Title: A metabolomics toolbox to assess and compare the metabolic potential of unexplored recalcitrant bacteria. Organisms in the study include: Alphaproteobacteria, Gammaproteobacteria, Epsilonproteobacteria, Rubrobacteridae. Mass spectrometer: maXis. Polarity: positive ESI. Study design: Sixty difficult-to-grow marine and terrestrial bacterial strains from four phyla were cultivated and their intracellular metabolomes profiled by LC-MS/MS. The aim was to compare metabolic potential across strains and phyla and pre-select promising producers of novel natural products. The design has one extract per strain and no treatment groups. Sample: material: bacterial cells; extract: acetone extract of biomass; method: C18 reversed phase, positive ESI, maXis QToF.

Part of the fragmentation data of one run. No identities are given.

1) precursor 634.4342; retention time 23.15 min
90.977 [10%]
158.964 [2%]
226.952 [25%]
294.939 [2%]
362.928 [4%]
430.915 [2%]
632.417 [1%]
632.489 [3%]
632.925 [2%]
634.434 [100%]

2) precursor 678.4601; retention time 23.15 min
612.925 [2%]
645.425 [3%]
676.444 [3%]
676.494 [2%]
678.459 [100%]

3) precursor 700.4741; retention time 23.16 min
90.977 [27%]
158.964 [9%]
226.952 [33%]
294.940 [6%]
362.928 [23%]
430.915 [9%]
634.437 [7%]
667.440 [5%]
698.453 [7%]
700.473 [100%]

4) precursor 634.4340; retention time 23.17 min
90.977 [9%]
158.964 [2%]
226.952 [22%]
294.941 [1%]
307.264 [2%]
309.279 [2%]
362.927 [5%]
430.914 [1%]
632.487 [2%]
634.434 [100%]

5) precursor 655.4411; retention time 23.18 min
307.263 [3%]
309.280 [3%]
653.497 [3%]
655.440 [100%]

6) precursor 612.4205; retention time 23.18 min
611.413 [57%]
611.914 [44%]
612.420 [100%]

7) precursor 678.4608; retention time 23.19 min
643.443 [3%]
676.444 [4%]
676.947 [4%]
678.460 [100%]

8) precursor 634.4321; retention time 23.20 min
90.977 [6%]
158.965 [2%]
226.952 [18%]
294.939 [1%]
309.279 [1%]
362.926 [5%]
430.914 [1%]
632.418 [1%]
632.488 [2%]
634.434 [100%]

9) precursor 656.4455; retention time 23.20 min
309.280 [1%]
654.429 [2%]
654.931 [2%]
656.446 [100%]

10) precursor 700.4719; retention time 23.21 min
90.977 [18%]
158.965 [4%]
226.952 [28%]
294.940 [5%]
362.928 [16%]
430.917 [7%]
634.437 [5%]
698.453 [3%]
700.473 [100%]

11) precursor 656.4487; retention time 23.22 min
307.265 [1%]
309.280 [1%]
654.427 [1%]
656.447 [100%]

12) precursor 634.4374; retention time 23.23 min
90.977 [9%]
158.964 [1%]
226.952 [23%]
294.937 [1%]
362.928 [4%]
430.915 [2%]
632.487 [2%]
634.434 [100%]

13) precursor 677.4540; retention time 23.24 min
309.279 [4%]
675.493 [4%]
677.453 [100%]

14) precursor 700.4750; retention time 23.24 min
90.977 [21%]
158.964 [8%]
226.952 [34%]
294.939 [6%]
362.927 [17%]
430.914 [8%]
698.459 [5%]
700.473 [100%]

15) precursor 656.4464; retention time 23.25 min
307.263 [1%]
309.280 [1%]
654.431 [1%]
656.447 [100%]

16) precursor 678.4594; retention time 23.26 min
309.281 [2%]
676.441 [2%]
676.944 [2%]
678.459 [100%]

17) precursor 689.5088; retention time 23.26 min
655.439 [7%]
655.941 [8%]
656.447 [20%]
656.948 [15%]
657.451 [6%]
687.466 [5%]
687.967 [5%]
689.508 [100%]

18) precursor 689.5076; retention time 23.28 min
435.283 [3%]
602.477 [2%]
655.439 [6%]
655.942 [4%]
656.447 [12%]
656.949 [8%]
657.454 [2%]
687.468 [3%]
687.966 [3%]
689.508 [100%]

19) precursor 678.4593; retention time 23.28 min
307.265 [2%]
309.279 [2%]
678.461 [100%]

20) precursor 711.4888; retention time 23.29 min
120.004 [7%]
677.451 [6%]
677.955 [10%]
678.459 [22%]
678.965 [16%]
679.464 [7%]
681.478 [28%]
682.483 [10%]
709.976 [5%]
711.490 [100%]

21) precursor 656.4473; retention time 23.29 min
309.280 [2%]
656.447 [100%]

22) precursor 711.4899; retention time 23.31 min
120.004 [8%]
312.228 [4%]
427.256 [5%]
677.454 [4%]
677.955 [4%]
678.461 [12%]
678.964 [10%]
681.479 [23%]
682.482 [10%]
711.489 [100%]

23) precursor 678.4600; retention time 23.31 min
307.264 [1%]
309.278 [2%]
678.460 [100%]

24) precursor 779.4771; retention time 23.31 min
120.003 [9%]
312.227 [8%]
427.255 [7%]
681.479 [8%]
711.489 [100%]
712.492 [41%]
713.496 [12%]
733.469 [9%]
734.472 [5%]

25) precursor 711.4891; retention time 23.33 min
120.004 [8%]
312.228 [4%]
427.257 [4%]
677.453 [3%]
678.462 [8%]
678.961 [7%]
679.466 [3%]
681.479 [23%]
682.483 [11%]
711.490 [100%]

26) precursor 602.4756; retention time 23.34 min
348.252 [3%]
602.476 [100%]

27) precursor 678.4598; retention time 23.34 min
307.264 [1%]
309.278 [2%]
676.948 [1%]
678.461 [100%]

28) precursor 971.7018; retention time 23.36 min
971.701 [100%]

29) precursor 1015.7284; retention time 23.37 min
1015.725 [100%]

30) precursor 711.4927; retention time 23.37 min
62.982 [3%]
120.003 [7%]
312.226 [3%]
427.253 [4%]
678.460 [5%]
678.963 [4%]
681.478 [22%]
682.482 [8%]
709.470 [3%]
711.489 [100%]
